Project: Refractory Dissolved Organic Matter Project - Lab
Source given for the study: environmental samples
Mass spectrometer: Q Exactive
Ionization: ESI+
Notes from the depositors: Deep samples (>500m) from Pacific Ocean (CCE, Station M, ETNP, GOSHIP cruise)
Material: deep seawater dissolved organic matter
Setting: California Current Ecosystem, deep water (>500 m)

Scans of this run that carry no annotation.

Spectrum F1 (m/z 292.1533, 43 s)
 ProductMz        int
  130.0857       0.01
  218.0812       0.01
  232.1327       0.01
  246.0764       0.01
  246.1133       0.01
  247.1074       0.01
  248.1633       0.01
  260.0907       0.01
  260.1291       0.01
  274.1036       0.02
  274.1454       0.01
  292.1549       1.00

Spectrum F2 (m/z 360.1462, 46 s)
 ProductMz        int
   89.9398       0.07
  117.9181       0.07
  119.0280       0.07
  139.0659       0.07
  148.8891       0.07
  189.1182       0.08
  203.0572       0.07
  217.9306       0.08
  219.2257       0.08
  226.2556       0.08
  325.0917       0.10
  342.1067       0.11
  342.1407       0.08
  360.1494       1.00

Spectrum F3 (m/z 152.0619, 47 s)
 ProductMz        int
  107.9590       0.02
  110.0598       0.02
  124.0754       0.02
  129.0199       0.02
  134.0596       0.01
  147.0302       0.01
  152.0617       1.00

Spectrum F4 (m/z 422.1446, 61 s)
 ProductMz        int
  233.1134       0.35
  331.1277       0.20
  345.1076       0.18
  359.0878       0.24
  359.1215       0.46
  363.1219       0.22
  377.1014       0.41
  377.1339       0.60
  379.1513       0.18
  387.0809       0.19
  387.1191       0.41
  391.1149       0.17
  405.0902       0.26
  405.1285       1.00

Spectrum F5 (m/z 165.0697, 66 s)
 ProductMz        int
  119.0853       0.01
  123.0801       0.02
  137.0601       0.01
  137.0956       0.01
  141.0653       0.01
  147.0435       0.01
  147.0799       0.02
  165.0690       1.00

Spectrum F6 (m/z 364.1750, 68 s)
 ProductMz        int
  275.1004       0.12
  301.1132       0.13
  303.1327       0.14
  305.1123       0.18
  319.0895       0.23
  319.1275       0.39
  320.1145       0.13
  321.1430       0.17
  329.1114       0.20
  333.1657       0.27
  337.1392       0.13
  347.0851       0.50
  347.1237       1.00
  348.1114       0.18

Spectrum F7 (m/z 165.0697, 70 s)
 ProductMz        int
  105.0690       0.01
  119.0847       0.01
  123.0806       0.02
  137.0595       0.01
  137.0958       0.01
  147.0802       0.01
  165.0689       1.00

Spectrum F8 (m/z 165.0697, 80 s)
 ProductMz        int
  109.0641       0.01
  119.0850       0.01
  123.0795       0.02
  137.0595       0.02
  137.0703       0.01
  137.0957       0.01
  141.0650       0.01
  147.0438       0.01
  147.0803       0.02
  165.0690       1.00

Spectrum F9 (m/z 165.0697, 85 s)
 ProductMz        int
  109.1010       0.01
  119.0855       0.01
  123.0436       0.01
  123.0803       0.01
  137.0596       0.02
  137.0951       0.01
  141.0657       0.01
  147.0437       0.01
  147.0793       0.01
  165.0690       1.00

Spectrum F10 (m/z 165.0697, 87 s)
 ProductMz        int
  109.0638       0.01
  119.0485       0.01
  119.0849       0.01
  123.0798       0.01
  137.0596       0.02
  137.0959       0.02
  141.0645       0.01
  147.0797       0.02
  165.0689       1.00

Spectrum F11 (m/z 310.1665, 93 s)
 ProductMz        int
  247.1095       0.15
  248.0932       0.12
  249.1244       0.10
  251.1038       0.17
  265.0859       0.12
  265.1194       0.45
  266.1026       0.16
  269.1143       0.13
  275.1042       0.15
  276.0865       0.12
  279.0987       0.13
  293.1125       1.00
  293.1506       0.14
  294.0954       0.30

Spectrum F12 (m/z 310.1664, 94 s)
 ProductMz        int
  220.0957       0.12
  248.0923       0.11
  249.1241       0.11
  250.1069       0.11
  251.1043       0.26
  265.0838       0.14
  265.1183       0.45
  266.0999       0.17
  275.1029       0.13
  276.0874       0.11
  279.0990       0.19
  293.1136       1.00
  293.1491       0.23
  294.0956       0.30

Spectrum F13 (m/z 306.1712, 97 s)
 ProductMz        int
  245.1283       0.13
  246.1119       0.17
  247.1061       0.18
  261.0864       0.18
  261.1245       0.41
  262.1068       0.20
  263.1034       0.17
  263.1400       0.20
  275.1036       0.18
  279.0981       0.15
  279.1351       0.25
  289.0828       0.35
  289.1183       1.00
  290.0968       0.23

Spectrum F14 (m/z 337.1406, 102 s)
 ProductMz        int
  263.1025       0.02
  274.1060       0.02
  275.1398       0.02
  277.1173       0.03
  291.1001       0.05
  291.1297       0.05
  293.1115       0.02
  301.1148       0.03
  305.1117       0.03
  319.0906       0.08
  319.1280       0.16
  319.1641       0.03
  320.1121       0.04
  337.1394       1.00

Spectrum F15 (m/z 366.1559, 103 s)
 ProductMz        int
  277.1181       0.13
  293.1131       0.16
  303.0949       0.22
  303.1326       0.12
  307.0926       0.17
  321.1072       0.48
  321.1432       0.26
  331.0914       0.20
  331.1287       0.23
  335.1196       0.17
  349.1025       1.00
  349.1402       0.77
  350.0888       0.12
  350.1269       0.14

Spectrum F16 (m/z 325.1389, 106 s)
 ProductMz        int
  261.1254       0.03
  262.1059       0.04
  263.1396       0.02
  265.1198       0.03
  279.1008       0.06
  279.1349       0.08
  280.1195       0.04
  289.1202       0.04
  290.1038       0.03
  293.1148       0.03
  307.0948       0.09
  307.1305       0.19
  308.1102       0.05
  325.1421       1.00

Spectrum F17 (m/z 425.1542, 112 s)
 ProductMz        int
  347.0824       0.11
  361.1021       0.15
  361.1390       0.16
  365.0964       0.10
  365.1341       0.13
  379.1084       0.22
  379.1530       0.18
  389.0935       0.15
  389.1380       0.19
  393.1288       0.11
  407.0996       0.39
  407.1495       0.41
  408.1291       0.12
  425.1490       1.00

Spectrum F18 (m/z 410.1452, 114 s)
 ProductMz        int
  304.1181       0.16
  329.1077       0.15
  333.1091       0.23
  337.1068       0.17
  347.1233       0.28
  348.1114       0.16
  351.1189       0.28
  361.1037       0.19
  365.0938       0.17
  365.1359       0.47
  375.1197       0.46
  379.1162       0.22
  393.1288       1.00
  393.1732       0.29

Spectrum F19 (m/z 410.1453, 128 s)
 ProductMz        int
  279.1327       0.21
  333.1065       0.25
  337.1033       0.17
  347.1234       0.34
  349.1392       0.18
  351.1209       0.24
  361.1062       0.16
  365.1342       0.47
  366.1206       0.14
  375.1195       0.35
  375.1577       0.16
  379.1105       0.23
  393.1306       1.00
  393.1696       0.32

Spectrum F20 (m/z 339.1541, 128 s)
 ProductMz        int
  275.1020       0.04
  277.1196       0.03
  279.0962       0.04
  279.1364       0.03
  293.1142       0.09
  293.1517       0.03
  294.1320       0.03
  303.0991       0.03
  307.1299       0.04
  321.1089       0.18
  321.1458       0.14
  322.0952       0.03
  322.1299       0.03
  339.1577       1.00

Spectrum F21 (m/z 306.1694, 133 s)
 ProductMz        int
  118.0856       0.01
  216.1009       0.01
  232.0959       0.01
  242.1170       0.01
  246.1127       0.01
  260.0913       0.02
  260.1483       0.01
  261.1241       0.01
  278.0981       0.01
  288.0832       0.02
  288.1249       0.02
  288.1607       0.01
  289.1179       0.01
  306.1693       1.00

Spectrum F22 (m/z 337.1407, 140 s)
 ProductMz        int
  263.1056       0.02
  273.1205       0.02
  277.1173       0.05
  291.0959       0.03
  291.1320       0.06
  292.1171       0.03
  293.1486       0.02
  301.1194       0.03
  305.1119       0.05
  319.0912       0.05
  319.1277       0.20
  319.1641       0.03
  320.1118       0.05
  337.1391       1.00

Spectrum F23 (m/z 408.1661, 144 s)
 ProductMz        int
  331.1293       0.17
  335.1203       0.16
  345.1053       0.24
  347.1231       0.15
  349.1015       0.16
  349.1406       0.26
  359.1248       0.18
  363.1162       0.30
  363.1562       0.29
  373.1406       0.27
  377.1364       0.32
  391.1073       0.54
  391.1510       1.00
  392.1308       0.15

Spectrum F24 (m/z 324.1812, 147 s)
 ProductMz        int
  262.1062       0.15
  264.1214       0.09
  265.1174       0.23
  279.0989       0.13
  279.1329       0.38
  280.1168       0.26
  289.1165       0.14
  290.0999       0.14
  293.1126       0.29
  307.0938       0.16
  307.1280       0.89
  307.1655       0.13
  308.1107       0.25
  324.1803       1.00

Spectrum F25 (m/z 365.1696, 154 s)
 ProductMz        int
  301.1169       0.03
  303.1321       0.03
  305.1121       0.06
  319.1282       0.10
  320.1113       0.02
  329.1098       0.03
  333.1080       0.06
  333.1443       0.04
  337.1402       0.03
  347.0847       0.02
  347.1233       0.20
  347.1609       0.11
  348.1083       0.04
  365.1720       1.00

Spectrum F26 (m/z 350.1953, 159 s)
 ProductMz        int
  277.1194       0.05
  291.1006       0.08
  291.1326       0.09
  301.1167       0.06
  305.1104       0.15
  305.1453       0.14
  307.1653       0.06
  315.1319       0.05
  319.0915       0.08
  319.1282       0.18
  333.1065       0.27
  333.1430       0.46
  334.1282       0.08
  350.1951       1.00

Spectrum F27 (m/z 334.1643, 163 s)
 ProductMz        int
  274.1086       0.01
  274.1278       0.01
  288.0895       0.01
  288.1281       0.03
  289.1199       0.02
  290.1411       0.01
  302.1127       0.01
  306.1360       0.02
  316.0848       0.01
  316.1226       0.07
  316.1596       0.04
  317.1150       0.02
  317.1504       0.02
  334.1680       1.00

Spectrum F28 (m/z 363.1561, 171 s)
 ProductMz        int
  285.1231       0.03
  289.1186       0.02
  303.0949       0.02
  303.1322       0.04
  317.1098       0.04
  317.1472       0.05
  327.1297       0.02
  331.0918       0.02
  331.1280       0.06
  335.1222       0.03
  345.1049       0.07
  345.1425       0.13
  345.1816       0.02
  363.1550       1.00

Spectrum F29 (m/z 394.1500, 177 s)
 ProductMz        int
  317.1104       0.27
  321.1065       0.16
  331.1232       0.25
  335.1222       0.42
  345.1072       0.18
  349.1368       0.46
  350.1217       0.14
  359.1199       0.25
  359.1591       0.15
  363.1171       0.61
  363.1555       0.33
  377.1328       1.00
  377.1722       0.51
  394.1488       0.21

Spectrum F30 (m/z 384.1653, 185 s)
 ProductMz        int
  306.0988       0.19
  320.1141       0.22
  320.1501       0.16
  324.1093       0.18
  334.0930       0.15
  338.1202       0.25
  348.1089       0.20
  348.1457       0.17
  352.1008       0.22
  352.1340       0.17
  366.1134       0.42
  366.1521       0.41
  366.1983       0.16
  384.1700       1.00

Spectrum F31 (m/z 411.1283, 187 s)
 ProductMz        int
  320.1151       0.34
  334.0924       0.34
  334.1245       0.36
  338.1240       0.34
  348.1081       0.40
  348.1417       0.36
  352.1416       0.50
  362.1216       0.35
  366.1147       0.40
  366.1553       0.42
  376.1404       0.52
  380.1322       0.41
  394.1468       1.00
  394.1942       0.50

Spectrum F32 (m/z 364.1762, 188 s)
 ProductMz        int
  291.1346       0.04
  305.1132       0.07
  305.1493       0.05
  319.1289       0.08
  319.1663       0.04
  321.1816       0.03
  333.1082       0.07
  333.1457       0.10
  337.1418       0.03
  347.1316       0.13
  347.1572       0.15
  348.1443       0.03
  364.1763       1.00

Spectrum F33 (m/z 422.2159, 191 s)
 ProductMz        int
  345.1077       0.03
  345.1444       0.03
  359.1239       0.03
  363.1163       0.04
  363.1560       0.05
  373.1406       0.03
  377.1339       0.03
  377.1699       0.04
  386.1962       0.03
  391.1505       0.09
  404.2075       0.03
  405.1184       0.04
  405.1676       0.13
  422.2216       1.00

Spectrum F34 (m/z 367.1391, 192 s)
 ProductMz        int
  262.1065       0.20
  276.1229       0.18
  290.1006       0.29
  304.1170       0.28
  308.1117       0.33
  318.0957       0.22
  322.1279       0.47
  332.1117       0.34
  332.1494       0.20
  336.1042       0.43
  336.1449       0.21
  350.1229       1.00
  350.1604       0.49
  350.1993       0.34

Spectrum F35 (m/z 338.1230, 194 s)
 ProductMz        int
  262.1069       0.13
  265.1176       0.28
  279.0987       0.19
  279.1330       0.42
  289.1171       0.17
  293.1125       0.25
  293.1483       0.34
  294.1322       0.32
  303.1334       0.13
  307.0934       0.21
  307.1282       0.72
  321.1076       0.26
  321.1431       1.00
  322.1263       0.36

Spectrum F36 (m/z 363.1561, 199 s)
 ProductMz        int
  289.1206       0.02
  303.1326       0.06
  317.1078       0.02
  317.1472       0.04
  318.1323       0.02
  319.1618       0.02
  331.1286       0.08
  331.1655       0.02
  335.1257       0.02
  345.1044       0.04
  345.1432       0.12
  345.1823       0.03
  346.1246       0.02
  363.1547       1.00

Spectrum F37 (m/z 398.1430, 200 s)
 ProductMz        int
  302.1011       0.29
  320.1150       0.49
  324.1097       0.28
  334.1301       0.49
  338.1245       0.57
  348.1094       0.43
  352.1396       0.52
  362.1205       0.40
  362.1610       0.35
  366.1135       0.71
  366.1569       0.30
  380.1293       1.00
  380.1756       0.70
  398.1442       0.74

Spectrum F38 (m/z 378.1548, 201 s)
 ProductMz        int
  360.1812       0.05
  361.1400       0.06
  361.1770       0.08
  378.1564       1.00

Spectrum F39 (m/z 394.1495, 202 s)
 ProductMz        int
  363.1544       0.38
  377.1364       0.37
  377.1727       0.55
  394.1494       1.00

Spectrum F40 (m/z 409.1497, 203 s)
 ProductMz        int
  251.1772       0.17
  263.9821       0.19
  331.1309       0.17
  348.1415       0.26
  349.1409       0.45
  358.9597       0.18
  359.1214       0.18
  363.1163       0.20
  363.1558       0.46
  364.1413       0.31
  377.1361       0.70
  377.1743       0.39
  391.1469       1.00
  391.1916       0.87

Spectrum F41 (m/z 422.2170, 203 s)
 ProductMz        int
  331.1263       0.03
  345.1468       0.04
  349.1413       0.03
  363.1201       0.03
  363.1561       0.05
  377.1327       0.03
  377.1731       0.04
  387.1578       0.03
  391.1541       0.07
  395.1486       0.03
  405.1272       0.04
  405.1665       0.08
  405.2054       0.03
  422.2208       1.00

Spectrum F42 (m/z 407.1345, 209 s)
 ProductMz        int
  375.1188       0.09
  375.1577       0.11
  389.1315       0.13
  389.1692       0.12
  407.1392       1.00

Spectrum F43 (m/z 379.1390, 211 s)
 ProductMz        int
  347.1270       0.58
  347.1629       0.69
  361.1358       1.00
  361.1776       0.83

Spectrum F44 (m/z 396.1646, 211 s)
 ProductMz        int
  305.1156       0.24
  319.1319       0.46
  323.1252       0.28
  323.1613       0.22
  333.1429       0.20
  337.1412       0.53
  347.1255       0.47
  351.1597       0.53
  352.1352       0.34
  361.1391       0.25
  365.1358       0.99
  365.1740       0.31
  379.1508       1.00
  379.1898       0.46

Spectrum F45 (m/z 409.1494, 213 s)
 ProductMz        int
   81.0849       0.04
  125.8788       0.05
  244.1289       0.04
  256.1287       0.05
  284.8602       0.04
  349.1371       0.08
  349.1816       0.04
  363.1546       0.06
  377.1343       0.11
  377.1709       0.07
  386.7732       0.04
  391.1475       0.17
  391.1889       0.10
  409.1540       1.00

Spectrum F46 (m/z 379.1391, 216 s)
 ProductMz        int
  347.1622       0.62
  361.1395       0.78
  361.1788       1.00

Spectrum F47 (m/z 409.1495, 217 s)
 ProductMz        int
  196.0951       0.19
  258.1144       0.20
  317.1152       0.29
  349.1406       0.86
  359.1250       0.23
  363.1581       0.63
  365.1766       0.21
  367.1490       0.19
  377.1351       0.66
  377.1739       0.70
  390.2281       0.20
  391.1039       0.23
  391.1458       1.00
  391.1880       0.82

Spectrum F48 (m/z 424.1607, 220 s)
 ProductMz        int
  351.1555       1.00
  407.1786       0.83

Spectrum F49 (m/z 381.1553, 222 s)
 ProductMz        int
  289.1161       0.30
  306.1352       0.27
  307.1346       0.34
  321.1461       0.71
  331.1339       0.34
  335.1287       0.43
  349.1028       0.33
  349.1419       1.00
  349.1779       0.33
  362.1624       0.67
  362.1997       0.33
  363.1214       0.40
  363.1601       0.80
  363.1931       0.45

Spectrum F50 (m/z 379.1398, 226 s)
 ProductMz        int
  347.1624       0.75
  361.1793       1.00

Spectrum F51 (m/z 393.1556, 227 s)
 ProductMz        int
  315.1340       0.28
  319.1280       0.23
  331.1193       0.27
  333.1437       0.71
  347.1605       0.31
  348.1455       0.23
  361.1026       0.20
  361.1405       0.95
  361.1765       0.47
  375.0648       0.24
  375.1165       0.21
  375.1555       1.00
  375.1934       0.56
  376.1371       0.20

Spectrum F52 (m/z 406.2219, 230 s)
 ProductMz        int
  362.2319       0.14
  374.1280       0.02
  388.1364       0.02
  388.2171       0.02
  406.2233       1.00

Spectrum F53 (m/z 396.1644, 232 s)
 ProductMz        int
  333.1443       0.59
  337.1408       0.68
  351.1577       1.00
  365.1340       1.00
  365.1729       0.64
  379.1522       0.83
  379.1946       0.89

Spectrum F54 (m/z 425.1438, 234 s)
 ProductMz        int
  108.1028       0.35
  115.1084       0.36
  194.2323       0.34
  208.8218       0.37
  220.9340       0.35
  346.1676       0.40
  351.1626       0.37
  365.1750       0.37
  393.1687       0.87
  394.1517       0.69
  398.1686       0.38
  407.1818       0.63
  408.2022       1.00
  408.2432       0.56

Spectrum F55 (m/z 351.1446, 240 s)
 ProductMz        int
  245.1146       0.15
  259.1295       0.15
  273.1092       0.17
  277.1190       0.43
  287.1289       0.21
  291.1339       0.51
  301.1159       0.16
  305.1458       0.34
  306.1349       0.21
  319.1289       1.00
  319.1654       0.25
  333.1427       0.70
  333.1820       0.27
  334.1285       0.23

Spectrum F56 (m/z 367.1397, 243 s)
 ProductMz        int
  293.1148       0.28
  293.1522       0.38
  306.1358       0.24
  307.1308       0.71
  307.1665       0.29
  317.1149       0.33
  321.1453       0.62
  334.1302       0.28
  335.1260       1.00
  335.1629       0.87
  348.1465       0.26
  349.1455       0.87
  349.1771       0.81
  349.2191       0.23

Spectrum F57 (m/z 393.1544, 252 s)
 ProductMz        int
   51.9693       0.15
   69.8838       0.15
  263.0422       0.14
  280.8759       0.14
  315.1292       0.31
  319.1284       0.34
  329.1422       0.24
  333.1441       0.89
  347.1619       0.56
  361.1392       0.97
  361.1766       0.71
  365.1700       0.25
  375.1532       1.00
  375.1946       0.65

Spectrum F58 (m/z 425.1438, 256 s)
 ProductMz        int
   62.9191       0.81
   67.9161       0.83
   72.0746       0.93
  105.9975       0.91
  126.0181       0.88
  128.0705       0.98
  134.1392       0.87
  145.9935       0.94
  253.2084       0.97
  300.1698       0.92
  332.1772       0.83
  332.2133       0.86
  396.8824       0.91
  407.1858       1.00

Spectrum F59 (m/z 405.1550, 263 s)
 ProductMz        int
  191.9154       0.02
  194.1680       0.02
  211.7994       0.01
  213.1267       0.02
  257.8158       0.02
  299.1284       0.02
  345.1398       0.04
  359.1172       0.03
  373.1408       0.05
  373.1760       0.02
  387.1519       0.05
  387.1979       0.02
  395.7772       0.01
  405.1599       1.00

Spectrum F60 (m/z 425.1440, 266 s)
 ProductMz        int
   56.9380       0.08
   65.9050       0.06
   95.0095       0.06
  100.9696       0.07
  149.0972       0.07
  156.8943       0.07
  217.8841       0.06
  231.0759       0.06
  326.2965       0.05
  328.9506       0.05
  389.4230       0.05
  407.1324       0.06
  407.1789       0.06
  425.1423       1.00
